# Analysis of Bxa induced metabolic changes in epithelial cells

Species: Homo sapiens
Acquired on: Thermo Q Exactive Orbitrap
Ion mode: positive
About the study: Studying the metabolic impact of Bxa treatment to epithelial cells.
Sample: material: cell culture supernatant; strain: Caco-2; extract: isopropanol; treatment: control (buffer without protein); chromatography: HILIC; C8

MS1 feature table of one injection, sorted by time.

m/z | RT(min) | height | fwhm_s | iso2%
511.328 | 8.62 | 2.2e4 | 7 | -
143.959 | 8.62 | 1.5e5 | 11 | -
141.983 | 8.62 | 8.3e4 | 13 | -
163.965 | 8.62 | 4.0e4 | 13 | -
186.981 | 8.63 | 1.5e5 | 12 | -
146.117 | 8.63 | 7.1e4 | 2 | -
171.149 | 8.63 | 6.0e4 | 39 | -
145.954 | 8.63 | 6.0e4 | 13 | -
306.895 | 8.63 | 4.1e4 | 11 | -
100.112 | 8.63 | 2.3e4 | 40 | -
117.980 | 8.63 | 2.1e4 | 12 | -
270.984 | 8.63 | 2.0e4 | 14 | -
142.991 | 8.63 | 4.3e4 | 13 | -
434.189 | 8.63 | 3.9e4 | 5 | -
228.196 | 8.63 | 3.8e4 | 19 | -
116.972 | 8.63 | 3.7e4 | 11 | -
144.102 | 8.64 | 4.7e4 | 2 | -
347.156 | 8.64 | 1.3e5 | 4 | -
74.096 | 8.64 | 1.1e5 | 7 | -
369.138 | 8.64 | 2.1e4 | 5 | -
104.071 | 8.65 | 1.5e5 | 2 | -
171.186 | 8.65 | 2.3e4 | 40 | -
116.071 | 8.66 | 8.8e4 | 12 | -
161.969 | 8.66 | 8.9e4 | 3 | -
226.105 | 8.66 | 4.6e4 | 4 | -
205.120 | 8.66 | 2.4e4 | 4 | -
144.102 | 8.68 | 9.3e4 | 3 | -
86.096 | 8.68 | 1.1e5 | 17 | -
156.102 | 8.68 | 5.3e4 | 1 | -
128.019 | 8.70 | 1.8e5 | 1 | -
168.099 | 8.70 | 2.2e4 | 3 | -
83.060 | 8.71 | 2.7e4 | 3 | -
272.945 | 8.71 | 2.2e4 | 2 | -
140.962 | 8.71 | 2.4e4 | 11 | -
169.046 | 8.72 | 5.4e4 | 1 | -
262.165 | 8.72 | 3.2e4 | 3 | -
257.939 | 8.72 | 9.5e4 | 6 | 33
215.051 | 8.73 | 5.6e4 | 9 | -
124.041 | 8.74 | 2.4e4 | 7 | -
323.091 | 8.74 | 6.4e4 | 9 | -
291.977 | 8.74 | 6.2e4 | 9 | -
142.035 | 8.74 | 2.6e4 | 8 | -
356.981 | 8.74 | 2.5e4 | 4 | -
74.530 | 8.74 | 2.5e4 | 4 | -
210.072 | 8.74 | 2.3e4 | 10 | -
152.032 | 8.74 | 2.2e4 | 8 | -
301.037 | 8.74 | 1.9e4 | 9 | -
73.532 | 8.75 | 1.6e5 | 4 | -
82.537 | 8.75 | 9.3e4 | 6 | -
364.931 | 8.75 | 7.6e4 | 6 | 39
311.971 | 8.75 | 3.2e4 | 6 | -
86.993 | 8.75 | 2.2e4 | 7 | -
216.000 | 8.75 | 2.1e4 | 9 | -
82.014 | 8.75 | 1.4e5 | 6 | 13
339.967 | 8.75 | 1.4e5 | 4 | 16
268.961 | 8.75 | 1.1e5 | 8 | 25
268.948 | 8.75 | 5.9e4 | 4 | 34
309.975 | 8.75 | 5.8e4 | 4 | -
423.955 | 8.75 | 4.4e4 | 4 | -
288.956 | 8.75 | 3.6e4 | 4 | -
382.941 | 8.75 | 3.4e4 | 7 | -
287.959 | 8.75 | 3.2e4 | 5 | -
400.939 | 8.75 | 3.1e4 | 4 | -
496.909 | 8.75 | 3.1e4 | 4 | -
411.925 | 8.75 | 3.0e4 | 4 | -
412.921 | 8.75 | 2.8e4 | 4 | -
125.038 | 8.75 | 2.8e4 | 7 | -
332.964 | 8.75 | 2.8e4 | 4 | 44
226.987 | 8.75 | 2.7e4 | 5 | -
497.910 | 8.75 | 2.5e4 | 3 | -
498.907 | 8.75 | 2.4e4 | 4 | -
218.984 | 8.75 | 2.4e4 | 5 | -
245.995 | 8.75 | 2.4e4 | 6 | -
250.950 | 8.76 | 1.9e5 | 8 | 27
338.971 | 8.76 | 1.4e5 | 4 | 22
286.959 | 8.76 | 8.9e4 | 4 | -
314.954 | 8.76 | 8.7e4 | 4 | 37
382.929 | 8.76 | 5.4e4 | 4 | -
410.924 | 8.76 | 5.1e4 | 3 | -
384.926 | 8.76 | 3.3e4 | 4 | -
383.930 | 8.76 | 2.7e4 | 4 | -
425.953 | 8.76 | 2.6e4 | 5 | -
424.956 | 8.76 | 2.6e4 | 3 | -
404.911 | 8.76 | 2.3e4 | 4 | -
182.963 | 8.76 | 2.3e4 | 4 | 28
296.943 | 8.76 | 2.1e4 | 3 | -
292.978 | 8.76 | 2.0e4 | 7 | -
146.030 | 8.77 | 1.3e5 | 8 | -
100.024 | 8.77 | 1.3e5 | 8 | -
169.046 | 8.77 | 9.8e4 | 7 | -
355.980 | 8.77 | 5.7e4 | 5 | -
357.978 | 8.77 | 2.6e4 | 4 | -
200.973 | 8.77 | 2.6e4 | 6 | -
159.560 | 8.77 | 2.4e4 | 6 | -
268.014 | 8.77 | 2.2e4 | 6 | -
74.032 | 8.77 | 2.0e4 | 5 | -
244.998 | 8.77 | 3.1e4 | 6 | -
239.016 | 8.78 | 3.5e4 | 10 | -
166.053 | 8.81 | 6.1e4 | 6 | -
318.938 | 8.81 | 3.8e4 | 11 | -
